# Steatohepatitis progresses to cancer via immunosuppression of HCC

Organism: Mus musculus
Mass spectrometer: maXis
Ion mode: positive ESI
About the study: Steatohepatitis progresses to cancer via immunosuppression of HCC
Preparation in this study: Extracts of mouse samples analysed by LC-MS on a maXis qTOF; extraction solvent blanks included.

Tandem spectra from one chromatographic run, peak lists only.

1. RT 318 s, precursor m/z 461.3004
Dominant (> 50 %) at m/z 461.2994.
Major (15–50 %) at m/z 337.1758, 393.2323.
Minor (4–15 %) at m/z 128.0698, 133.0979, 181.0975, 274.1420, 275.1465, 291.1719, 375.2247, 404.2251, 405.2374, 409.3066, 442.2853, 459.2898, 459.3377.
Trace (≤ 4 %) at m/z 268.0920, 330.2058.

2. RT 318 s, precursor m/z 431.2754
Dominant (> 50 %) at m/z 431.2775.
Major (15–50 %) at m/z 97.0279.
Minor (4–15 %) at m/z 121.0982, 163.0737, 183.0630, 213.1601, 258.1170, 265.2389, 281.2703, 293.1494, 299.0864, 301.1906, 337.2080, 373.2722, 411.2204, 415.1629, 422.7584, 429.3320.

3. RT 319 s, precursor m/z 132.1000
Dominant (> 50 %) at m/z 86.0964, 132.0994.
Minor (4–15 %) at m/z 105.8996, 106.1274, 113.9599.

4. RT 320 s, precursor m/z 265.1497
Dominant (> 50 %) at m/z 224.1225, 233.1309.
Major (15–50 %) at m/z 178.0841, 182.0799, 206.1120, 215.1195, 236.1340, 242.1286, 251.1418, 254.1450, 263.1325, 263.1561.
Minor (4–15 %) at m/z 107.0815, 127.0882, 147.0535, 161.1297, 162.1416, 195.0903.

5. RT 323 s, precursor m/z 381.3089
Dominant (> 50 %) at m/z 381.3118.
Major (15–50 %) at m/z 361.2893, 363.3176, 364.2989, 379.2972.
Minor (4–15 %) at m/z 87.0929, 145.0990, 184.0494, 219.1307, 239.1462, 256.7877, 265.2049, 337.6609, 357.7092, 359.1660, 363.3002, 373.7168, 379.2495.

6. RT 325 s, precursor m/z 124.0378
Dominant (> 50 %) at m/z 124.0364.
Trace (≤ 4 %) at m/z 80.0497, 96.0444, 106.0187, 109.9425.

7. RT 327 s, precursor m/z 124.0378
Dominant (> 50 %) at m/z 124.0381.
Minor (4–15 %) at m/z 96.0392, 99.9481.
Trace (≤ 4 %) at m/z 114.9653.

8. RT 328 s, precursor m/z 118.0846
Dominant (> 50 %) at m/z 118.0849.
Minor (4–15 %) at m/z 117.9580.

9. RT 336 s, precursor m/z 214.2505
Dominant (> 50 %) at m/z 214.2517.
Major (15–50 %) at m/z 125.9826.
Minor (4–15 %) at m/z 130.0894, 130.9933, 133.9235, 139.1201, 142.9492, 150.9698, 151.0737, 151.9345, 173.0621, 174.0820, 195.1436, 202.1347, 208.9872, 209.9760.

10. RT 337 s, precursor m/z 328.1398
Dominant (> 50 %) at m/z 328.1416.
Major (15–50 %) at m/z 208.0992, 238.1122, 268.1183, 298.1300, 299.1350, 310.1314.
Minor (4–15 %) at m/z 150.9679, 218.1193, 229.1145, 239.1180, 257.1236, 274.1097, 275.1305, 287.1180, 289.1127, 309.9610, 311.2938.

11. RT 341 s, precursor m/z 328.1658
Dominant (> 50 %) at m/z 316.6595.
Major (15–50 %) at m/z 185.0089, 277.1724, 296.1524, 298.1264, 305.1438, 310.1302, 317.1555, 318.1668, 328.1643.
Minor (4–15 %) at m/z 149.0566, 150.0743, 163.1122, 185.0613, 213.0114, 250.1515, 287.1397, 315.1711.

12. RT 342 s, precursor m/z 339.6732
Dominant (> 50 %) at m/z 316.6578.
Major (15–50 %) at m/z 305.1480, 317.1593, 328.1658.
Minor (4–15 %) at m/z 146.9949, 185.1257, 228.1281, 233.1252, 256.1364, 281.1183, 287.1219, 293.1349, 296.1469, 296.1781, 307.1209, 317.6676, 328.6648, 330.1596.

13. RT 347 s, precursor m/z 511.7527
Dominant (> 50 %) at m/z 500.2466.
Major (15–50 %) at m/z 481.0899, 500.7471.
Minor (4–15 %) at m/z 85.0277, 123.1160, 133.1014, 173.1329, 201.0024, 219.0143, 237.0260, 261.0276, 279.0361, 425.0936, 482.0897, 491.2404, 491.7408, 501.2490, 509.3485.

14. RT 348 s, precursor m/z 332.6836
Dominant (> 50 %) at m/z 262.1382, 271.1452, 280.1483, 321.1771.
Major (15–50 %) at m/z 95.0891, 260.3274, 261.0904, 279.2284, 288.1513, 307.1164, 309.6669, 310.1722, 321.1252, 321.6812, 322.1801.
Minor (4–15 %) at m/z 157.0168, 163.0424, 233.1471.

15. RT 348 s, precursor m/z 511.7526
Dominant (> 50 %) at m/z 500.2451, 500.7466.
Major (15–50 %) at m/z 481.0838.
Minor (4–15 %) at m/z 131.0837, 175.1470, 184.0694, 205.1884, 215.1813, 217.1932, 231.0147, 253.1871, 279.0378, 280.0362, 335.0288, 472.3141, 491.2391, 501.2442, 501.3057.

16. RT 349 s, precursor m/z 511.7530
Dominant (> 50 %) at m/z 500.2471.
Major (15–50 %) at m/z 261.0273, 481.0930, 500.7472.
Minor (4–15 %) at m/z 107.0845, 165.0886, 170.9948, 184.0699, 191.1768, 203.0205, 219.0165, 293.0146, 351.1284, 465.2479, 491.2313, 501.2629, 510.2444, 511.7586.

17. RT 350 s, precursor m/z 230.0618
Dominant (> 50 %) at m/z 230.0614.
Minor (4–15 %) at m/z 97.0654, 118.9670, 123.0124, 124.0827, 143.0745, 151.0028, 156.0788, 160.0629, 184.0290, 186.9420, 197.0859, 202.0233, 203.0614, 220.1199.
Trace (≤ 4 %) at m/z 121.0970, 185.0451, 216.0469.

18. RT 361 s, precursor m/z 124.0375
Dominant (> 50 %) at m/z 124.0382.
Minor (4–15 %) at m/z 80.0502.
Trace (≤ 4 %) at m/z 84.9571, 99.9478, 113.9638.

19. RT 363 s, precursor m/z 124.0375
Dominant (> 50 %) at m/z 124.0374.
Minor (4–15 %) at m/z 98.0032.
Trace (≤ 4 %) at m/z 80.0484, 114.9667.

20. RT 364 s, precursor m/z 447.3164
Dominant (> 50 %) at m/z 447.3202.
Minor (4–15 %) at m/z 217.1323, 271.2031, 289.2162, 416.2367, 431.3130, 444.3609.
Trace (≤ 4 %) at m/z 93.0727, 144.0905, 157.1004, 159.0364, 230.2094, 253.2101, 272.2213, 404.2260, 411.3093, 413.2160, 425.6687.

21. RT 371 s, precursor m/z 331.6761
Dominant (> 50 %) at m/z 317.6647, 320.1708, 320.6704.
Major (15–50 %) at m/z 270.1319, 297.2411, 321.1711, 329.1725.
Minor (4–15 %) at m/z 137.0425, 169.0702, 171.1033, 187.0302, 247.1325, 248.1409, 279.0776, 309.1601, 312.9742, 318.1664, 322.1593.

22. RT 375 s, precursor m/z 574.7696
Dominant (> 50 %) at m/z 563.2593, 563.7622.
Major (15–50 %) at m/z 127.0367, 279.0367, 481.0863.
Minor (4–15 %) at m/z 107.0798, 147.1136, 215.1824, 261.0240, 284.2422, 335.0303, 365.0758, 425.0890, 482.0930, 554.2628, 554.7628, 564.2625, 564.7620.

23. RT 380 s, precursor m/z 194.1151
Dominant (> 50 %) at m/z 194.1131.
Major (15–50 %) at m/z 135.0427, 167.0703.
Minor (4–15 %) at m/z 81.0685, 120.0785, 121.0269, 124.9599, 135.0037, 136.0450, 151.0733, 151.0916, 165.0229, 179.9820, 184.1886.

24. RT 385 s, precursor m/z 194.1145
Dominant (> 50 %) at m/z 194.1154.
Minor (4–15 %) at m/z 131.0002, 135.0431, 136.0806, 170.9704, 177.1174.

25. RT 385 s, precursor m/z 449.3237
Dominant (> 50 %) at m/z 289.2141, 309.2439, 449.3288.
Major (15–50 %) at m/z 227.1372, 271.2068, 272.2081, 273.1464, 309.1484, 312.2911, 413.3089, 424.7878, 431.3098, 432.3275, 447.2379, 447.2727, 447.3118.
Minor (4–15 %) at m/z 161.1288, 425.2818.

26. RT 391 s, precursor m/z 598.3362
Dominant (> 50 %) at m/z 162.0527, 208.0586.
Major (15–50 %) at m/z 190.0475, 335.2575, 355.2606.
Minor (4–15 %) at m/z 135.1145, 163.0552, 185.1280, 209.0618, 336.2608, 337.2520, 356.2621, 529.3100, 562.3229, 564.3170, 598.3300.

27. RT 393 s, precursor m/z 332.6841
Dominant (> 50 %) at m/z 271.1476, 279.1404.
Major (15–50 %) at m/z 121.0974, 173.1275, 176.9284, 240.1492, 249.1450, 257.1481, 261.1313, 270.1425, 275.1662, 280.1498, 281.1024, 291.1270, 310.1418, 311.1777, 320.1701, 321.1793.

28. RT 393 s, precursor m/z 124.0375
Dominant (> 50 %) at m/z 124.0377.
Minor (4–15 %) at m/z 80.0484, 113.9669.

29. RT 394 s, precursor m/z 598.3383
Dominant (> 50 %) at m/z 208.0594.
Major (15–50 %) at m/z 162.0536, 190.0464, 355.2620.
Minor (4–15 %) at m/z 161.1279, 163.0561, 209.0620, 356.2601, 580.3323.

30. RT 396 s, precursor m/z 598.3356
Dominant (> 50 %) at m/z 162.0527, 208.0574.
Major (15–50 %) at m/z 190.0484, 318.2997, 355.2610.
Minor (4–15 %) at m/z 84.0814, 133.0963, 147.1218, 163.0550, 196.1268, 209.0579, 336.2563, 356.2687, 415.3008, 507.3026, 529.2993, 562.3149, 580.3154.
